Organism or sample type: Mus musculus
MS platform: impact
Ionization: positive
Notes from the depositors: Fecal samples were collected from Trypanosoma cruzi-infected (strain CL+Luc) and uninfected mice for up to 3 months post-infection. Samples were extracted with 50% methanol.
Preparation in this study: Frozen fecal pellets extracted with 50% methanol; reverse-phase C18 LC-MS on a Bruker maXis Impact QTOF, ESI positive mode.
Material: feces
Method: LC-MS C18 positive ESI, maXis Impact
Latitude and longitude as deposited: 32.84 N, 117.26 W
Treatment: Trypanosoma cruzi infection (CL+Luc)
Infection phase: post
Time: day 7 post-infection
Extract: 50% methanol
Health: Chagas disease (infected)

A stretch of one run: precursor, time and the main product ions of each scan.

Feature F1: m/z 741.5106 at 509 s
81.040 13
99.086 17
103.045 18
115.082 21
117.097 100
157.114 15
157.127 22
172.095 14
175.137 89
186.127 25
205.112 16
233.179 29
244.173 13
255.161 17
291.220 12
331.212 22
361.184 19
371.241 21
389.249 15
390.254 12
419.227 24
429.282 16
447.293 27
477.270 22
505.337 15
535.307 19
563.374 12
593.349 25
594.356 15
621.421 11
651.396 30
679.459 12
709.438 31
737.978 12
738.497 19
739.453 15

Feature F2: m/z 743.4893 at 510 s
87.051 3
99.088 2
103.047 1
115.081 2
117.097 7
147.070 2
157.112 2
157.126 2
175.138 6
186.129 2
205.110 1
215.150 1
233.178 2
244.165 1
255.159 2
291.221 1
313.204 1
331.212 2
361.186 2
371.243 2
389.250 4
419.226 2
429.283 1
447.296 3
448.301 1
477.270 2
505.336 3
535.309 3
563.382 1
593.350 3
651.395 2
652.396 1
709.437 3
710.439 1
714.991 1
743.487 100

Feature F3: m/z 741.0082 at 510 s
87.052 25
99.087 34
103.047 30
115.082 43
117.097 73
133.093 16
147.072 21
157.110 41
157.128 47
172.096 21
175.138 100
186.124 18
215.150 25
233.180 48
313.200 23
331.217 18
361.187 20
371.242 14
389.252 41
419.229 34
447.295 39
467.315 17
477.276 20
505.332 34
535.314 25
563.376 20
593.353 37
621.416 17
651.396 38
679.454 17
709.437 32
737.495 52
737.993 16
738.494 20

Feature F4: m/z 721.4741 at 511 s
81.039 2
87.051 2
99.088 2
101.105 1
103.046 2
108.092 2
115.081 2
117.098 7
137.111 1
157.107 2
157.126 3
161.088 2
175.136 4
186.128 2
233.179 3
255.162 1
313.200 2
331.214 3
375.201 2
389.255 3
433.240 2
447.296 3
491.284 4
505.342 2
549.325 3
607.367 3
664.428 1
665.403 2
692.463 1
718.352 1
718.460 4
718.796 2
719.118 1
719.444 2
719.492 1
721.474 100

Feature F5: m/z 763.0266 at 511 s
99.087 27
103.046 17
108.092 24
115.084 15
117.097 80
131.078 15
133.093 11
157.129 41
175.139 54
186.130 16
215.148 14
233.178 33
255.162 14
291.218 14
313.203 19
331.214 10
347.175 13
389.251 18
447.294 35
463.257 12
467.310 13
496.334 17
505.339 18
521.298 17
563.372 17
579.338 12
637.377 19
695.426 17
737.511 12
753.461 21
754.465 13
759.009 40
759.311 11
759.508 100
760.013 72
760.523 22

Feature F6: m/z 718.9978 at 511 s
87.051 40
99.088 50
103.046 77
108.092 37
115.082 27
117.097 100
157.109 46
157.128 86
161.085 35
175.139 87
176.143 20
177.121 29
186.129 32
233.180 48
255.159 21
291.221 21
313.202 39
317.161 28
331.211 28
371.247 38
375.197 54
377.209 22
389.254 54
433.242 59
447.293 20
491.294 71
505.336 38
549.330 58
563.375 33
607.369 44
665.404 49
692.496 26
692.979 23
715.461 25
715.963 37
716.475 26

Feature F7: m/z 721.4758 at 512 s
89.066 1
99.087 1
103.046 3
108.093 1
115.083 2
117.098 8
157.126 3
175.138 5
186.128 1
219.128 1
233.178 2
234.180 1
244.171 1
255.162 1
313.202 1
331.213 1
371.239 2
375.203 2
389.253 3
433.246 2
447.296 4
448.297 1
491.285 2
505.332 2
506.344 2
549.328 2
563.375 2
607.368 3
664.104 1
665.409 3
666.412 1
718.115 1
718.464 2
718.761 1
719.493 1
721.475 100

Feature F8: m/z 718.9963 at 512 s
81.039 15
87.052 27
103.046 23
108.092 11
115.081 40
117.097 100
133.091 15
144.082 11
157.111 20
157.126 23
175.139 54
179.100 15
186.131 27
215.149 12
233.179 25
291.224 14
308.300 12
313.201 15
331.211 14
371.250 12
375.206 20
389.256 25
433.246 31
447.294 22
491.279 19
505.340 14
549.320 10
550.327 12
563.374 12
607.370 21
608.374 10
664.108 14
664.444 11
665.414 17
715.474 30
715.990 23

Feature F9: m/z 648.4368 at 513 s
81.038 21
87.050 26
89.066 28
99.089 19
108.091 20
115.082 26
117.098 59
131.078 21
133.092 45
157.126 26
175.139 60
177.116 22
233.177 26
291.227 23
313.201 44
331.211 27
389.212 19
389.255 52
447.291 48
449.274 20
506.338 24
563.378 32
564.380 20
569.317 20
590.728 57
591.065 68
591.395 36
612.413 100
612.910 34
613.421 31
621.420 26
627.358 39
645.080 32
645.437 33
645.717 23
646.484 29

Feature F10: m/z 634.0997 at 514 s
99.088 21
115.083 12
117.097 63
118.101 19
133.092 22
157.125 20
175.138 65
177.119 14
233.180 21
255.159 16
291.218 12
313.202 30
331.212 24
371.244 17
389.252 60
390.259 16
419.253 13
447.294 100
448.299 15
487.329 13
503.318 16
505.337 43
506.337 19
525.296 15
561.356 13
563.375 31
565.370 13
576.387 13
583.332 18
621.418 19
631.072 14
631.384 13

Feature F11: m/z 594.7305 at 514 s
87.050 7
103.046 9
115.081 8
117.098 21
133.095 7
163.106 5
175.138 10
195.096 5
233.182 11
310.312 8
313.207 11
331.212 8
371.247 8
389.221 11
389.252 17
407.185 5
418.236 10
447.297 22
448.304 5
476.281 7
505.339 15
563.386 11
563.844 7
577.391 6
581.326 7
591.386 83
591.720 100
592.059 44
592.385 26
592.716 5

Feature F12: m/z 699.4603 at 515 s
87.052 2
99.089 3
101.103 2
108.092 1
115.083 3
117.062 2
117.098 7
133.092 4
144.085 2
157.110 2
175.139 6
177.117 1
186.128 3
233.180 3
255.162 1
313.202 2
371.246 2
389.215 3
389.257 3
411.255 1
425.271 2
447.255 2
447.298 4
505.309 3
563.337 2
639.425 2
639.762 2
644.103 2
653.415 1
670.456 2
670.955 2
679.438 2
696.443 2
697.089 3
697.422 3
699.460 100

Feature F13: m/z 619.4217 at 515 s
59.059 26
87.051 36
99.086 35
115.079 30
117.097 100
133.093 45
175.138 68
233.182 31
313.203 28
331.212 33
368.216 23
371.242 25
389.254 66
390.258 31
447.296 80
455.280 28
481.265 32
505.333 32
506.345 28
539.306 39
563.380 37
597.348 63
598.349 23
600.387 26
616.399 22
617.038 26
617.374 23

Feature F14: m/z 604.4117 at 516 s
89.065 27
115.080 26
117.098 82
131.077 21
133.092 51
157.110 34
175.138 65
177.122 27
331.214 30
332.219 20
375.215 24
389.253 100
433.268 30
437.241 52
447.298 77
448.291 24
462.285 23
495.280 25
505.339 63
549.347 20
553.327 23
563.378 41
564.382 26
601.378 25

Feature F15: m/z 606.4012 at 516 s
115.082 5
117.098 12
133.092 7
144.082 4
157.129 4
175.138 8
233.181 4
291.235 4
313.204 7
331.213 7
371.244 5
389.254 14
404.239 4
429.280 4
433.256 6
437.234 4
447.296 13
491.309 4
495.275 4
505.338 7
506.339 6
520.329 4
549.348 5
553.324 6
563.376 6
603.381 9
604.354 4
604.404 5
604.698 7
606.398 100

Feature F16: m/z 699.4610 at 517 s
81.039 1
87.050 1
99.088 2
117.060 2
117.097 5
133.092 2
144.082 1
157.109 3
157.127 2
175.138 5
186.127 2
233.178 2
313.202 1
389.219 3
389.252 3
390.223 1
447.288 4
448.291 1
505.299 2
505.334 2
563.338 3
563.374 3
564.352 1
621.385 2
622.392 1
639.422 1
639.754 1
661.439 1
670.456 3
670.959 2
679.432 2
680.427 1
697.093 2
697.425 2
697.758 2
699.459 100

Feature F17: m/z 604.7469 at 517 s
87.051 25
99.088 24
103.048 23
115.082 27
117.097 100
133.091 47
144.084 24
157.109 39
166.097 38
175.139 51
188.110 23
273.170 23
313.201 29
331.214 64
389.251 74
404.238 27
433.261 26
437.239 41
445.282 23
447.294 99
462.279 32
495.280 36
505.338 76
506.341 31
520.318 22
563.378 40
601.392 31

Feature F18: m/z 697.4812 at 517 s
87.051 21
89.068 23
99.087 23
108.093 23
115.079 21
117.062 35
117.097 100
133.091 46
157.127 63
175.139 73
215.162 21
233.147 21
233.180 59
291.219 18
331.212 24
389.215 28
389.258 42
447.262 43
447.298 45
448.256 18
505.307 45
563.342 23
621.391 43
639.433 25
639.765 40
640.096 20
667.425 20
670.462 66
670.955 42
671.467 18
679.422 18
679.455 24
681.433 18
693.975 29
694.117 22
694.460 19

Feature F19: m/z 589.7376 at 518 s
87.052 23
89.066 33
99.085 30
103.045 34
117.097 100
133.093 54
157.126 29
175.138 53
313.199 58
331.217 56
371.245 60
382.236 33
389.252 84
390.255 30
393.209 58
411.248 25
440.273 37
447.296 79
469.296 29
498.318 26
505.333 69
509.294 39
556.358 44
563.373 40
564.381 27
567.334 61
586.713 30
587.060 28

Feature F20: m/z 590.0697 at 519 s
89.068 19
99.088 18
117.097 86
157.129 20
175.137 46
291.217 18
313.201 30
331.209 48
371.240 21
382.230 18
389.255 100
393.215 26
411.247 18
440.268 25
445.280 15
447.298 62
451.251 17
469.290 29
498.814 20
505.287 15
505.338 44
509.294 21
556.356 26
563.375 33
567.336 33
587.552 19

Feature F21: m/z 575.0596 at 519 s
89.067 27
115.081 19
117.097 72
133.092 25
175.137 73
233.183 34
313.200 35
331.208 37
349.189 33
389.254 77
390.259 20
407.227 19
429.283 23
438.793 18
447.289 100
448.298 24
465.273 24
487.331 34
505.328 61
523.307 27
534.337 25
534.841 19
563.373 41
567.336 20
572.711 28
573.425 23

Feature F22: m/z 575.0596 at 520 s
99.088 31
115.081 24
117.097 100
133.093 27
157.129 20
166.092 16
255.163 20
313.199 44
331.217 33
349.187 32
371.240 26
389.252 91
390.259 20
407.226 25
447.291 72
465.267 22
466.266 16
476.301 21
505.334 66
523.318 23
563.376 40
572.035 23
572.365 20
573.370 17
573.428 25

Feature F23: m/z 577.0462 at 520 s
87.050 4
115.081 4
117.096 19
175.135 10
233.180 6
313.201 6
331.197 3
349.188 6
371.237 4
389.254 12
390.263 3
407.225 3
429.287 3
447.294 17
465.271 6
476.293 6
505.332 11
523.307 4
546.368 4
563.367 7
574.017 3
577.046 100

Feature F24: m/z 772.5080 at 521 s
87.051 2
89.067 1
99.086 4
103.044 2
108.094 2
115.082 1
117.097 7
157.108 2
157.127 2
172.094 1
175.140 5
186.128 3
201.116 1
215.150 2
233.179 3
244.169 2
291.217 1
313.204 3
331.212 2
361.187 2
371.243 2
389.254 5
419.230 2
447.297 4
477.269 3
505.337 3
506.338 2
535.311 3
563.375 3
593.348 2
621.422 2
651.394 3
709.434 4
767.476 3
768.488 2
772.508 100

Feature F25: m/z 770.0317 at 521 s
81.038 16
87.052 18
99.088 19
103.046 31
108.093 25
115.081 18
117.097 100
147.071 12
157.129 39
175.137 70
186.128 18
215.153 12
233.180 38
291.221 11
313.200 22
331.216 12
361.187 19
389.250 26
390.258 13
419.226 20
447.293 45
477.269 16
505.337 20
535.322 13
563.382 18
593.354 22
594.350 11
621.412 10
651.390 34
652.392 10
709.434 30
766.511 26
766.824 10
767.013 11
767.495 24
768.482 14

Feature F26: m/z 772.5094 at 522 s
87.050 1
99.087 4
115.080 3
117.097 6
137.114 1
157.127 4
175.138 6
186.129 2
215.148 2
233.179 4
244.172 2
313.203 1
331.213 1
361.187 2
371.244 1
389.251 4
390.257 1
419.225 3
433.285 1
447.296 5
477.270 2
505.337 3
535.316 2
563.375 2
593.345 2
594.354 1
621.414 1
651.396 2
652.401 1
709.440 3
710.442 1
737.502 1
743.999 1
767.477 3
769.482 1
772.508 100

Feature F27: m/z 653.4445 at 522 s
89.066 63
99.088 48
108.093 27
115.082 42
117.097 100
133.091 49
157.107 24
157.130 26
166.094 36
175.138 72
177.119 53
188.108 28
233.178 26
331.213 44
349.184 27
389.251 77
421.248 24
447.295 55
448.272 27
491.316 26
505.327 32
507.314 29
563.381 47
579.374 29
595.732 61
621.429 51
623.402 26
641.379 25
650.091 53
650.423 53
650.740 33
651.094 38
651.429 41

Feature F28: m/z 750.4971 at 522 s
87.052 1
99.086 2
103.046 2
108.092 1
115.082 3
117.097 8
157.108 3
157.128 3
175.139 6
177.120 1
186.130 4
215.146 1
233.178 4
313.203 2
331.214 1
371.242 1
375.203 3
389.256 3
433.241 2
447.295 4
491.287 2
505.338 3
549.326 3
563.373 2
607.366 2
621.418 2
665.406 3
688.454 2
723.448 3
724.454 1
747.486 11
747.820 12
748.154 10
748.494 7
748.826 2
750.495 100

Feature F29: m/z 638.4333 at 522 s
87.050 31
89.068 26
99.085 27
115.082 44
117.097 100
133.092 46
175.139 69
177.116 27
313.204 28
389.253 80
391.230 28
405.245 28
419.265 25
447.289 56
463.288 30
477.304 24
493.300 22
505.335 54
563.375 51
567.335 23
580.727 30
581.058 50
593.383 33
609.387 21
621.424 29
635.398 31
635.748 32
636.086 25
636.399 23

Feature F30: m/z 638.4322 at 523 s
87.052 22
89.065 26
99.087 39
115.082 26
117.098 100
133.091 60
157.108 30
157.127 28
175.139 45
177.118 39
233.179 32
313.203 43
371.240 24
389.251 56
447.288 51
465.271 23
477.305 25
491.302 21
505.334 39
506.335 23
545.368 24
563.377 27
621.424 38
635.403 37
635.907 21
636.080 24

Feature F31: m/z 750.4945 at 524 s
99.086 2
103.046 2
108.093 2
115.081 1
117.097 8
133.093 1
157.110 2
157.127 3
161.085 1
175.138 4
179.104 1
186.130 3
233.179 4
371.242 2
375.200 2
389.254 3
433.243 3
434.246 1
447.295 4
491.285 3
505.339 2
549.324 2
563.376 3
607.366 3
621.418 2
665.408 3
666.419 2
688.460 2
688.787 2
723.446 3
747.486 11
747.821 13
748.151 11
748.487 7
748.821 2
750.493 100

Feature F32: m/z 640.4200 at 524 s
89.067 4
115.081 5
117.096 11
133.091 7
175.138 5
233.180 3
313.198 5
331.212 3
371.242 4
389.255 12
390.258 3
433.251 3
440.273 3
447.292 11
448.291 3
505.336 5
563.369 4
597.348 3
621.425 4
637.399 12
637.680 5
637.727 7
637.929 4
638.068 5
638.398 7
638.716 5
640.420 100

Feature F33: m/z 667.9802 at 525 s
87.051 21
89.067 16
99.087 30
115.082 26
117.097 99
133.093 14
157.108 30
157.127 45
175.137 78
176.142 14
186.130 17
233.179 35
313.202 16
331.215 39
371.244 24
389.256 100
390.257 22
445.278 14
447.295 98
448.298 29
503.318 16
505.335 90
506.339 25
563.375 64
564.377 17
610.080 14
610.403 18
610.741 20
621.418 39
664.423 33
664.761 33
665.090 23
665.417 20

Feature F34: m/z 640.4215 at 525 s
81.039 4
99.087 3
115.081 6
117.095 7
133.090 8
175.138 10
186.130 4
313.203 6
331.211 7
371.243 5
389.254 8
397.231 4
447.298 10
448.302 4
455.276 3
481.264 3
491.318 4
505.335 11
513.321 4
542.345 4
563.376 9
597.345 7
600.882 3
621.411 5
637.400 7
637.681 4
637.736 8
637.937 4
638.064 5
638.386 9
638.713 4
640.421 100

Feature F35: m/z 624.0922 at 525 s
87.050 25
89.066 25
99.086 31
115.083 36
117.098 100
133.093 34
157.128 32
175.140 48
233.177 26
255.160 32
313.197 23
331.212 44
371.242 41
389.257 66
447.292 83
448.296 23
451.214 23
462.288 25
505.336 48
553.318 26
563.372 22
595.367 22
611.360 33
620.738 35
621.074 51
621.409 47
622.028 83
622.421 23

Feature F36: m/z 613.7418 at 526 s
87.052 3
89.067 6
99.088 6
103.045 5
115.081 4
117.097 13
133.092 5
175.138 8
233.178 6
313.202 6
331.210 4
371.243 4
389.252 10
407.187 9
418.237 3
447.293 12
476.271 4
503.319 3
505.338 8
505.797 3
563.373 7
581.311 5
610.385 5
610.666 3
610.733 89
611.068 100
611.403 59
611.545 3
611.741 26
612.075 11

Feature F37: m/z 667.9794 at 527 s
87.052 12
99.087 17
115.083 39
117.097 100
157.110 23
157.128 34
175.138 69
186.127 14
233.180 30
255.162 19
291.221 12
313.202 33
331.212 25
371.242 19
387.238 11
389.253 79
390.259 17
429.287 13
447.295 77
448.299 24
461.277 11
487.331 11
505.337 71
506.342 24
563.379 51
564.385 15
621.417 28
664.428 74
664.760 70
665.098 59
665.421 18
665.758 13

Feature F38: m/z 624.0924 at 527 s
89.066 49
99.087 36
108.093 31
117.097 89
133.091 57
157.128 34
175.138 80
177.116 32
233.178 50
313.202 35
331.215 39
389.253 100
390.256 27
404.240 28
433.259 31
437.244 33
447.298 99
491.309 31
505.336 72
520.323 29
549.349 29
553.329 30
563.378 72
611.363 65
620.725 38
621.073 57
621.415 62
622.033 92
622.426 30

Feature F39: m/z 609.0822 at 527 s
81.038 19
87.051 33
115.083 41
117.097 100
133.092 45
144.085 29
157.128 27
175.137 68
177.115 44
233.180 25
255.160 20
313.201 21
331.217 28
371.244 24
375.241 22
389.253 61
393.210 39
407.192 21
440.269 20
447.294 64
448.300 23
469.296 19
487.322 19
505.335 57
509.298 20
563.366 23
567.335 29
606.057 51
606.396 33

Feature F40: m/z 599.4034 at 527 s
115.082 13
117.098 17
133.092 8
144.085 4
175.141 8
233.179 6
313.200 6
331.211 6
363.165 6
371.235 5
389.257 13
396.229 5
421.204 5
447.297 17
479.245 6
483.282 7
483.790 5
505.336 10
506.338 4
512.314 4
512.808 6
537.286 4
541.830 5
563.377 9
595.334 7
596.058 57
596.393 100
596.729 63
597.066 19
597.392 8
